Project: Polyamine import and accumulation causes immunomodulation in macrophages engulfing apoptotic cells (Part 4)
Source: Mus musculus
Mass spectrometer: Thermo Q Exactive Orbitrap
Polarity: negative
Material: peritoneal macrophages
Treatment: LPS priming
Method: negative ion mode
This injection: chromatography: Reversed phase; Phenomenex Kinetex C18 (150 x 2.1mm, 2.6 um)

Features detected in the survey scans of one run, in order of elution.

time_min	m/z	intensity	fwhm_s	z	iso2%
2.53	113.988	9.7e3	2	-	-
2.53	172.025	9.4e3	5	-	-
2.54	217.853	1.3e4	14	-	-
2.54	245.079	1.2e4	3	-	-
2.54	126.066	1.2e4	18	-	-
2.54	105.019	9.4e3	11	-	-
2.54	189.052	8.0e3	3	-	-
2.54	377.300	2.6e4	39	-	-
2.54	109.050	1.4e4	36	-	-
2.54	844.606	1.3e4	25	-	-
2.54	221.121	9.1e3	6	-	-
2.54	108.008	9.1e3	5	-	-
2.55	391.305	2.7e4	38	-	-
2.55	107.031	2.3e4	31	-	-
2.55	140.938	1.1e4	34	-	-
2.55	81.008	8.6e3	9	-	-
2.56	303.232	6.4e4	2	1	-
2.56	116.923	6.1e4	12	-	-
2.56	788.544	2.7e4	34	-	-
2.56	305.127	1.2e4	8	-	-
2.56	162.053	1.1e4	5	-	-
2.56	194.905	1.0e4	2	-	-
2.56	187.098	1.5e4	54	-	-
2.56	269.115	9.1e3	4	-	-
2.57	202.109	1.3e4	41	-	-
2.57	240.088	9.4e3	2	-	-
2.57	102.955	8.2e3	5	-	-
2.58	329.248	2.7e4	2	-	-
2.58	174.933	1.2e4	22	-	-
2.58	224.068	1.0e4	12	-	-
2.58	222.078	9.8e3	2	-	-
2.58	122.047	9.6e3	11	-	-
2.58	125.045	8.2e3	3	-	-
2.58	82.953	3.8e4	26	-	-
2.58	205.965	1.2e4	12	-	-
2.58	213.052	9.1e3	6	-	-
2.58	133.027	8.6e3	7	-	-
2.59	202.036	8.6e3	3	-	-
2.60	116.931	6.4e4	45	-	-
2.60	804.576	2.9e4	32	1	-
2.60	818.591	2.6e4	28	-	-
2.61	500.278	2.1e4	6	-	-
2.61	212.068	1.4e4	26	-	-
2.61	199.081	1.2e4	27	-	-
2.61	168.077	1.2e4	19	-	-
2.61	129.032	1.1e4	4	-	-
2.61	182.056	1.1e4	6	-	-
2.61	280.131	9.7e3	6	-	-
2.61	135.970	9.5e3	2	-	-
2.61	271.094	9.1e3	6	-	-
2.61	76.002	9.1e3	3	-	-
2.61	213.077	8.9e3	6	-	-
2.61	794.545	8.8e3	3	-	-
2.61	296.126	8.1e3	5	-	-
2.61	114.008	1.3e4	5	-	-
2.61	96.044	1.1e4	17	-	-
2.61	156.943	9.1e3	7	-	-
2.62	311.295	5.8e4	4	-	-
2.62	253.217	3.4e4	3	-	-
2.62	519.390	3.4e4	46	-	-
2.62	242.115	1.0e4	10	-	-
2.62	172.025	1.0e4	4	-	-
2.62	201.097	9.7e3	3	-	-
2.62	229.120	8.8e3	4	-	-
2.62	123.006	8.0e3	9	-	-
2.63	160.934	2.6e4	28	-	-
2.63	528.272	2.0e4	4	-	-
2.63	819.593	1.4e4	20	-	-
2.63	194.905	8.8e3	3	-	-
2.63	115.075	8.7e3	3	-	-
2.63	125.927	9.8e3	10	-	-
2.64	239.059	2.2e4	2	-	-
2.64	113.988	8.6e3	2	-	-
2.64	208.062	8.5e3	5	-	-
2.64	246.099	8.1e3	4	-	-
2.65	137.071	1.4e4	35	-	-
2.65	312.299	1.0e4	4	-	-
2.66	242.104	1.2e4	10	-	-
2.66	114.008	1.1e4	6	-	-
2.67	170.071	1.1e4	10	-	-
2.68	165.985	7.0e3	3	-	-
2.69	142.015	9.3e3	6	-	-
2.69	248.973	1.1e4	6	-	-
2.70	137.082	1.4e4	34	-	-
2.70	70.011	8.3e3	5	-	-
2.70	267.100	8.1e3	10	-	-
2.70	99.007	8.1e3	5	-	-
2.70	150.041	7.7e3	3	-	-
2.71	71.012	1.1e4	4	-	-
2.71	102.955	1.0e4	8	-	-
2.71	141.066	9.9e3	18	-	-
2.71	100.022	9.1e3	6	-	-
2.71	116.923	6.3e4	4	-	-
2.71	106.046	2.4e4	4	-	-
2.71	140.985	1.9e4	45	-	-
2.71	131.060	1.5e4	26	-	-
2.71	226.109	1.2e4	28	-	-
2.71	185.065	1.2e4	2	-	-
2.71	174.886	1.1e4	17	-	-
2.71	162.049	1.1e4	11	-	-
2.71	222.078	1.0e4	6	-	-
2.72	176.082	1.8e4	33	-	-
2.72	245.079	1.3e4	6	-	-
2.72	125.899	1.2e4	15	-	-
2.72	126.066	1.2e4	21	-	-
2.73	305.248	2.6e4	2	-	-
2.73	178.080	8.5e3	4	-	-
2.73	241.217	5.0e4	2	-	-
2.73	122.047	9.6e3	4	-	-
2.74	116.930	4.3e4	20	-	-
2.74	106.009	1.4e4	17	-	-
2.74	520.392	1.4e4	37	-	-
2.74	246.099	1.1e4	8	-	-
2.74	118.023	9.2e3	5	-	-
2.74	213.077	8.1e3	2	-	-
2.74	196.072	7.5e3	4	-	-
2.75	108.046	2.1e4	7	-	-
2.75	124.058	1.6e4	36	-	-
2.75	114.008	1.5e4	4	-	-
2.75	179.093	1.5e4	33	-	-
2.75	147.055	1.4e4	26	-	-
2.75	129.032	1.3e4	6	-	-
2.75	141.922	1.1e4	29	-	-
2.75	240.088	1.0e4	7	-	-
2.75	283.264	1.0e4	6	-	-
2.75	185.070	8.3e3	6	-	-
2.75	106.051	1.0e4	5	-	-
2.75	214.084	8.8e3	3	-	-
2.76	91.012	8.4e3	2	-	-
2.77	85.998	9.6e3	6	-	-
2.78	135.893	5.5e4	32	-	-
2.78	137.890	2.1e4	19	-	-
2.78	195.067	9.8e3	2	-	-
2.78	239.077	8.8e3	3	-	-
2.78	160.087	8.5e3	2	-	-
2.78	150.041	8.3e3	4	-	-
2.79	136.890	1.5e5	35	-	-
2.79	830.590	1.7e4	23	-	-
2.79	269.115	8.9e3	10	-	-
2.79	108.046	1.9e4	4	-	-
2.79	162.085	1.0e4	3	-	-
2.80	114.007	1.2e4	6	-	-
2.80	71.012	1.2e4	4	-	-
2.80	155.864	1.2e4	16	-	-
2.80	534.408	1.2e4	29	-	-
2.80	167.020	1.0e4	4	-	-
2.80	229.120	8.5e3	6	-	-
2.80	125.045	8.4e3	4	-	-
2.81	115.075	8.4e3	4	-	-
2.82	331.264	3.2e4	2	-	-
2.82	163.098	1.1e4	2	-	-
2.82	131.024	1.1e4	5	-	-
2.82	183.041	9.8e3	3	-	-
2.83	207.088	1.5e4	10	-	-
2.83	182.056	1.3e4	12	-	-
2.83	259.094	1.4e4	22	-	-
2.83	102.001	1.1e4	4	-	-
2.83	215.057	8.7e3	5	-	-
2.84	108.046	2.2e4	4	-	-
2.84	125.017	1.2e4	5	-	-
2.84	125.899	1.1e4	10	-	-
2.84	280.131	1.0e4	7	-	-
2.85	150.049	1.2e4	26	-	-
2.85	222.078	1.1e4	5	-	-
2.85	168.077	9.4e3	2	-	-
2.85	170.071	9.0e3	4	-	-
2.86	85.028	1.6e4	26	-	-
2.86	96.044	1.4e4	19	-	-
2.86	148.033	1.2e4	5	-	-
2.86	99.006	1.1e4	6	-	-
2.87	156.065	1.1e4	9	-	-
2.87	203.104	1.0e4	7	-	-
2.88	70.011	1.3e4	8	-	-
2.89	178.025	9.2e3	5	-	-
2.89	283.264	9.5e3	3	-	-
2.90	118.014	1.3e4	9	-	-
2.90	160.025	1.2e4	8	-	-
2.90	174.085	1.2e4	4	-	-
2.90	162.085	9.7e3	6	-	-
2.91	114.008	2.2e4	8	-	-
2.91	185.065	1.3e4	3	-	-
2.91	362.285	1.2e4	4	-	-
2.91	133.003	1.2e4	5	-	-
2.91	181.072	9.9e3	4	-	-
2.91	136.033	1.4e4	3	-	-
2.91	201.052	1.2e4	9	-	-
2.91	190.036	1.1e4	13	-	-
2.91	119.007	1.0e4	2	-	-
2.92	158.059	1.0e4	4	-	-
2.93	244.083	1.4e4	16	-	-
2.93	195.067	1.2e4	6	-	-
2.93	71.012	9.7e3	9	-	-
2.93	585.528	1.2e5	3	1	-
2.93	511.472	2.5e4	2	-	-
2.93	100.022	1.6e4	13	-	-
2.93	150.041	1.2e4	9	-	-
2.93	222.078	1.2e4	4	-	-
2.93	280.131	1.1e4	2	-	-
2.94	301.238	8.3e4	2	-	-
2.94	351.220	4.5e4	3	-	-
